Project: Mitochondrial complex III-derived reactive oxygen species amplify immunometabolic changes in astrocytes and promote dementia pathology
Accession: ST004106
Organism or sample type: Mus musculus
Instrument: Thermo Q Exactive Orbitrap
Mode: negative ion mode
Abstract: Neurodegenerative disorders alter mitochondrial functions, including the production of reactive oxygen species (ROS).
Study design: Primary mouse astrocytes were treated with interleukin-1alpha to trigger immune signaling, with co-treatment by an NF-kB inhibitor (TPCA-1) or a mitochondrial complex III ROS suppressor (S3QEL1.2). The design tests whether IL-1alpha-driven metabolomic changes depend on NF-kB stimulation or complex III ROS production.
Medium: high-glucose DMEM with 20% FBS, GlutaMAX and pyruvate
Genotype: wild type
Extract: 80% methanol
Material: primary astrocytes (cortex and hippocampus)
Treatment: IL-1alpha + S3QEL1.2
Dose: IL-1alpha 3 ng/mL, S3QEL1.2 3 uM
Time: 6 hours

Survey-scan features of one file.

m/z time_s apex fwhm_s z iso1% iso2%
88.040 613 2.9e7 16 1 0 -
155.002 613 1.3e6 38 - - -
116.928 614 9.1e5 14 - - -
548.171 614 6.0e5 14 - - -
288.076 615 2.5e7 7 1 9 4
89.024 615 2.3e7 8 - - -
108.012 615 1.6e7 6 1 1 3
165.040 615 4.8e6 11 1 7 1
168.024 615 2.0e6 12 1 8 -
130.087 615 1.5e6 8 - - -
194.049 615 1.4e6 9 1 9 -
190.015 615 1.1e6 5 - - -
133.014 615 5.9e5 15 - - -
285.064 615 5.7e5 5 - - -
144.030 615 5.1e5 15 - - -
335.049 617 3.8e6 6 - - -
155.002 617 1.4e6 6 - - -
165.971 617 6.6e5 5 - - -
292.035 619 7.9e5 7 - - -
347.074 619 6.7e5 7 1 14 32
168.018 619 6.1e5 11 - - -
215.033 620 4.9e8 5 1 7 33
167.021 620 3.9e7 12 - - -
96.970 620 8.0e6 6 - - -
217.018 620 1.2e6 5 - - -
283.029 620 1.1e6 11 - - -
414.128 620 7.6e5 5 - - -
217.021 620 6.8e5 5 - - -
319.006 621 2.2e6 15 1 13 33
318.010 621 5.1e5 5 - - -
128.892 623 6.5e6 11 1 14 109
132.886 623 2.8e6 31 1 10 16
197.022 623 1.6e6 18 1 8 37
145.062 626 2.4e8 5 - - -
140.976 626 1.3e6 18 - - -
195.976 626 9.4e5 21 - - -
142.973 627 1.2e6 18 - - -
124.002 627 1.0e6 5 - - -
94.990 627 9.2e5 36 - - -
87.972 627 7.6e5 18 - - -
193.979 627 6.8e5 21 - - -
72.943 628 2.0e6 11 - - -
70.946 628 1.3e6 16 - - -
124.004 628 1.0e6 13 - - -
74.940 628 4.9e5 16 - - -
154.062 629 6.5e6 16 - - -
125.007 629 1.6e6 12 - - -
250.093 629 1.5e6 13 1 14 -
79.957 629 1.0e6 9 - - -
145.017 629 7.9e5 12 - - -
112.985 629 4.8e5 15 - - -
124.007 630 1.9e8 10 1 0 5
280.103 630 6.8e6 13 1 14 1
118.051 630 6.5e6 18 - - -
249.022 630 5.1e6 8 1 3 10
96.970 630 4.6e6 6 - - -
125.010 630 4.5e6 10 - - -
109.041 630 1.4e6 8 - - -
160.061 630 1.2e6 14 - - -
158.046 630 1.1e6 13 - - -
87.009 630 1.0e6 6 - - -
217.047 630 6.3e5 8 - - -
89.970 630 5.6e5 18 - - -
145.062 632 7.6e8 10 1 6 1
127.051 632 2.6e7 10 1 5 -
181.038 632 1.8e7 10 1 5 36
78.919 632 3.2e6 5 - - -
271.004 632 2.3e6 14 - - -
82.954 632 2.1e6 6 - - -
125.035 632 1.7e6 13 1 5 -
112.999 632 1.3e6 57 - - -
125.004 632 8.3e5 9 - - -
308.098 633 2.9e7 9 1 13 2
128.035 633 1.7e7 21 1 6 -
288.120 633 1.2e7 10 1 11 1
176.056 633 8.6e6 10 1 6 -
146.059 633 5.3e6 13 1 5 -
238.984 633 1.0e6 16 1 16 82
260.980 633 9.4e5 7 - - -
344.075 633 9.2e5 10 1 15 29
258.982 633 8.4e5 8 - - -
290.088 633 7.8e5 9 - - -
172.958 633 7.5e5 28 - - -
326.064 633 7.4e5 9 - - -
101.072 633 7.0e5 12 - - -
197.958 633 4.9e5 35 - - -
198.954 634 1.8e6 27 - - -
181.966 634 1.2e6 27 - - -
275.054 634 1.1e6 12 - - -
145.109 634 1.0e6 12 - - -
145.073 634 6.9e5 9 - - -
78.919 635 3.6e6 4 - - -
224.988 635 1.7e6 8 1 4 105
199.001 635 9.7e5 10 - - -
145.076 635 5.4e5 8 - - -
234.931 635 5.0e5 26 - - -
80.917 636 3.9e6 7 - - -
258.921 636 6.2e5 23 - - -
176.056 639 3.1e6 19 - - -
316.114 639 6.4e5 18 1 13 -
